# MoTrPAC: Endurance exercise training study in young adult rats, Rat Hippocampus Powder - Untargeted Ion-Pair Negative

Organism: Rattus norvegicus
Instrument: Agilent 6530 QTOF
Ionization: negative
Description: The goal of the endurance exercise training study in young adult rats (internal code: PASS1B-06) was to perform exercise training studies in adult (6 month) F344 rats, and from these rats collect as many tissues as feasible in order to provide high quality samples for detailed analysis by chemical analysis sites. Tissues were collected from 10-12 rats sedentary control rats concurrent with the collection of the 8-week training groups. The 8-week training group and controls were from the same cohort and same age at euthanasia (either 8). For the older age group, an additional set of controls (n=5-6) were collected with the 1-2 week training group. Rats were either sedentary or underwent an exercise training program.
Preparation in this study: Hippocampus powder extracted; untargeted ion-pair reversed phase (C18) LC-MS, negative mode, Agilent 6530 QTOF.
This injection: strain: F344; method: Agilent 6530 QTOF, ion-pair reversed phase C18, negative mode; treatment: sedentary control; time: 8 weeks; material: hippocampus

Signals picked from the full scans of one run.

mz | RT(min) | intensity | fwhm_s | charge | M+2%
1076.529 | 17.31 | 2.0e3 | 11 | 2 | -
863.490 | 17.31 | 1.9e3 | 7 | - | -
817.574 | 17.31 | 1.6e3 | 43 | - | -
574.000 | 17.31 | 1.0e3 | 15 | - | -
780.517 | 17.33 | 1.7e3 | 9 | - | -
960.601 | 17.33 | 1.6e3 | 10 | - | -
957.547 | 17.33 | 1.3e3 | 7 | - | -
853.553 | 17.33 | 1.3e3 | 17 | - | -
798.539 | 17.33 | 1.2e3 | 29 | - | -
903.583 | 17.33 | 1.2e3 | 16 | - | -
1018.594 | 17.33 | 1.1e3 | 20 | - | -
888.568 | 17.35 | 1.2e3 | 7 | - | -
748.610 | 17.35 | 1.2e3 | 15 | - | -
881.524 | 17.36 | 1.3e3 | 15 | - | -
750.545 | 17.36 | 1.2e3 | 46 | - | -
935.524 | 17.36 | 1.2e3 | 9 | - | -
915.594 | 17.36 | 1.2e3 | 8 | - | -
946.560 | 17.36 | 1.0e3 | 14 | - | -
427.323 | 17.38 | 2.0e3 | 7 | - | -
842.584 | 17.38 | 1.9e3 | 8 | - | -
760.585 | 17.38 | 1.3e3 | 15 | - | -
918.553 | 17.38 | 1.2e3 | 17 | - | -
839.488 | 17.40 | 2.8e3 | 7 | 1 | -
387.026 | 17.40 | 1.8e3 | 17 | - | -
863.602 | 17.40 | 1.7e3 | 19 | - | -
834.588 | 17.40 | 1.4e3 | 4 | - | -
898.620 | 17.40 | 1.2e3 | 29 | - | -
733.548 | 17.40 | 1.1e3 | 19 | - | -
815.534 | 17.40 | 1.1e3 | 9 | - | -
819.594 | 17.41 | 4.1e3 | 54 | - | -
554.006 | 17.41 | 1.5e3 | 25 | - | -
1133.449 | 17.41 | 1.3e3 | 11 | - | -
839.557 | 17.41 | 1.0e3 | 28 | - | -
924.867 | 17.43 | 1.1e3 | 20 | - | -
576.374 | 17.43 | 1.1e3 | 8 | - | -
675.024 | 17.43 | 9.8e2 | 10 | - | -
783.559 | 17.45 | 1.5e3 | 25 | - | -
878.528 | 17.46 | 2.5e3 | 7 | - | -
